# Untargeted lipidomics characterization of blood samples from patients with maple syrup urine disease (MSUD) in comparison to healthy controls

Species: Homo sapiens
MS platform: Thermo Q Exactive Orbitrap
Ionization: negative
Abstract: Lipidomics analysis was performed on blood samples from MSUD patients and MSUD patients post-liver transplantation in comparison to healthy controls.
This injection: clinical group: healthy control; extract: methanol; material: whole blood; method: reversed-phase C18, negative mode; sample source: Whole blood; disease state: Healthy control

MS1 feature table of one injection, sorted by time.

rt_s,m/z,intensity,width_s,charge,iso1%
53,202.0287,4.0e4,18,-,-
53,258.1358,1.1e4,31,-,-
53,231.1430,9.3e3,19,-,-
53,203.0288,2.8e4,104,-,-
53,202.0722,9.4e3,3,-,-
53,174.1127,9.4e3,13,-,-
53,250.1450,8.1e3,4,-,-
54,165.0772,1.1e4,8,-,-
54,152.0900,1.1e4,21,-,-
55,279.1969,1.6e4,9,-,-
55,158.8921,7.6e3,13,-,-
56,197.1541,9.2e3,7,-,-
57,222.0769,1.9e4,8,-,-
57,201.0212,1.7e4,4,-,-
57,259.0226,8.5e3,4,-,-
57,389.2709,1.2e4,4,-,-
57,228.1603,1.1e4,60,-,-
57,140.0453,7.4e3,4,-,-
57,327.1354,2.9e4,7,-,-
57,305.1618,8.0e3,6,-,-
58,219.1136,7.2e3,7,-,-
58,296.2313,8.8e3,3,-,-
58,498.3435,8.0e3,2,-,-
58,134.8638,6.7e3,4,-,-
58,243.1965,6.3e3,3,-,-
59,201.0174,8.8e3,35,-,-
59,188.1285,7.5e3,4,-,-
60,335.2232,6.6e4,14,1,24
60,227.1031,7.6e3,6,-,-
60,159.0765,8.8e3,16,-,-
60,267.1088,8.4e3,9,-,-
60,298.2471,8.2e3,6,-,-
60,159.1169,6.8e3,3,-,-
61,240.0584,3.5e4,9,-,-
61,241.0565,3.1e4,7,-,-
61,255.0879,2.8e4,13,-,-
61,207.1385,2.7e4,7,-,-
61,224.0272,6.0e4,8,-,-
61,492.2733,1.0e4,7,-,-
61,130.0578,8.3e3,6,-,-
61,158.0714,7.1e3,4,-,-
61,135.0300,7.0e3,4,-,-
61,267.1353,6.8e3,5,-,-
61,141.0546,6.8e3,6,-,-
61,197.0816,6.6e3,3,-,-
61,214.1526,6.1e3,5,-,-
61,365.2186,6.0e3,4,-,-
61,241.1557,8.6e3,6,-,-
62,511.1833,1.4e4,11,-,-
62,451.3070,3.3e4,5,1,32
62,431.3166,2.0e4,5,-,-
62,174.9916,8.5e3,13,-,-
62,143.0200,7.9e3,5,-,-
63,594.3412,8.3e3,3,-,-
63,229.1807,7.3e3,4,-,-
63,409.2232,6.2e3,4,-,-
64,249.1496,9.7e3,8,-,-
64,262.9553,7.1e3,6,-,-
65,297.1246,1.3e4,5,-,-
65,538.2790,1.2e4,6,-,-
65,237.1495,1.3e4,6,-,-
65,299.1503,6.3e3,6,-,-
65,225.1357,5.6e3,3,-,-
65,570.3419,2.1e4,5,-,-
65,313.1815,1.4e4,4,-,-
65,453.3225,1.3e4,5,-,-
65,519.2600,9.5e3,2,-,-
66,341.1092,8.4e3,5,-,-
66,314.2423,7.6e3,15,-,-
66,181.0611,7.5e3,3,-,-
66,188.1286,6.0e3,4,-,-
67,238.1561,7.9e3,4,-,-
67,271.1666,7.6e3,8,-,-
67,136.0755,7.2e3,17,-,-
67,179.0705,6.7e3,3,-,-
67,267.1353,6.1e3,4,-,-
67,289.1299,5.8e3,4,-,-
67,244.1198,8.0e3,3,-,-
67,343.2128,6.7e3,7,-,-
67,241.1557,6.2e3,6,-,-
68,208.9498,1.2e4,68,-,-
68,201.0152,9.2e3,57,-,-
68,240.9683,8.7e3,15,-,-
68,130.0578,6.4e3,5,-,-
68,281.2125,9.9e3,8,-,-
68,288.1819,9.2e3,12,-,-
68,197.0815,6.6e3,2,-,-
68,289.1668,6.4e3,6,-,-
68,239.9128,6.3e3,2,-,-
69,224.0855,6.9e3,4,-,-
69,208.0975,5.9e3,3,-,-
69,432.3123,4.3e4,4,1,34
69,447.1344,1.0e4,31,-,-
69,443.2806,7.4e3,2,-,-
69,178.9594,6.3e3,3,-,-
69,260.9632,6.0e3,5,-,-
69,222.0769,5.9e3,3,-,-
69,191.9831,2.2e4,82,-,-
69,295.1376,7.6e3,5,-,-
69,361.0108,6.6e3,6,-,-
70,392.9770,1.4e4,4,-,-
70,476.9794,9.9e3,3,-,-
70,141.0546,5.7e3,5,-,-
70,174.0552,5.4e3,4,-,-
70,243.1965,9.4e3,5,-,-
70,160.0507,7.9e3,4,-,-
70,174.9916,6.6e3,10,-,-
71,255.2470,1.1e4,13,-,-
71,221.1544,9.3e3,5,-,-
71,612.1472,9.2e3,6,-,-
71,265.1811,7.7e3,5,-,-
71,166.0500,7.7e3,25,-,-
71,283.1917,7.2e3,13,-,-
71,196.0972,6.6e3,4,-,-
71,337.2388,3.5e4,9,1,25
71,441.2498,2.5e4,15,1,29
71,225.1607,8.8e3,3,-,-
72,236.9712,1.7e5,111,-,-
72,449.2549,7.9e4,3,1,29
72,151.0696,6.1e3,4,-,-
72,219.0070,5.9e3,4,-,-
72,462.9639,1.9e4,5,-,-
72,221.9577,7.7e3,11,-,-
72,255.2438,7.3e3,10,-,-
72,165.0548,6.6e3,6,-,-
72,593.1228,6.1e3,3,-,-
73,418.9737,1.8e4,4,-,-
73,453.3226,1.8e4,5,-,-
73,238.9687,2.7e4,111,-,-
73,262.0956,1.1e4,9,-,-
73,293.1762,8.3e3,4,-,-
73,140.0341,8.2e3,27,-,-
73,239.2016,7.7e3,8,-,-
73,209.1542,7.7e3,3,-,-
73,239.9126,7.3e3,4,-,-
73,234.1580,6.8e3,8,-,-
73,143.9144,5.9e3,4,-,-
74,267.1142,1.7e5,8,1,19
74,194.9051,6.2e4,74,-,-
74,297.1246,3.2e4,5,-,-
74,296.2313,2.1e4,7,-,-
74,333.2074,8.4e3,5,-,-
74,255.1603,6.2e3,4,-,-
74,396.9712,2.5e4,4,-,-
74,398.9680,1.9e4,4,-,-
74,346.1774,9.6e3,2,-,-
74,189.0769,8.5e3,3,-,-
74,279.1968,7.8e3,7,-,-
74,425.2547,7.7e3,2,-,-
74,494.2888,6.5e3,5,-,-
74,285.0264,5.9e3,3,-,-
75,273.0982,7.7e3,6,-,-
75,291.1967,7.6e3,6,-,-
75,297.2801,7.3e3,4,-,-
75,130.0577,7.0e3,4,-,-
75,675.1861,6.5e3,4,-,-
75,361.2387,9.8e3,11,-,-
75,179.1011,7.4e3,6,-,-
75,214.1082,6.7e3,4,-,-
75,235.1196,5.2e3,3,-,-
76,197.1540,5.0e4,7,1,18
76,525.1983,7.1e3,4,-,-
76,371.2440,6.8e3,4,-,-
76,179.0705,5.3e3,5,-,-
76,382.9557,1.4e5,4,1,17
76,386.9494,2.0e4,4,-,-
76,272.2313,1.4e4,20,-,-
76,476.2418,9.9e3,7,-,-
76,223.1701,8.4e3,3,-,-
76,346.9936,8.2e3,2,-,-
76,201.0346,7.2e3,12,-,-
76,359.0150,6.6e3,7,-,-
77,594.3419,7.1e4,6,1,30
77,443.2653,1.1e4,19,-,-
77,403.2702,9.5e3,4,-,-
77,351.2146,9.5e3,4,-,-
77,211.1700,8.5e3,10,-,-
77,137.0232,7.2e3,6,-,-
77,301.1295,7.1e3,7,-,-
77,583.2567,4.5e4,4,1,45
77,315.2542,2.7e4,16,-,-
77,325.1198,1.6e4,6,-,-
77,540.2941,1.1e4,5,-,-
77,632.1725,7.7e3,2,-,-
77,253.1446,7.7e3,14,-,-
77,255.1239,7.0e3,6,-,-
77,401.3024,5.4e4,4,1,25
77,313.1562,1.9e4,5,-,-
77,592.3261,1.6e4,4,-,-
77,201.0613,1.3e4,92,-,-
77,283.1374,1.3e4,5,-,-
77,221.1544,7.8e3,5,-,-
77,285.1346,7.1e3,8,-,-
77,246.9812,6.7e3,16,-,-
77,196.0973,6.4e3,3,-,-
77,269.1760,5.9e3,6,-,-
77,331.1403,5.0e3,4,-,-
78,492.2736,6.3e4,6,1,27
78,350.2105,4.7e4,5,-,-
78,229.1807,6.1e3,9,-,-
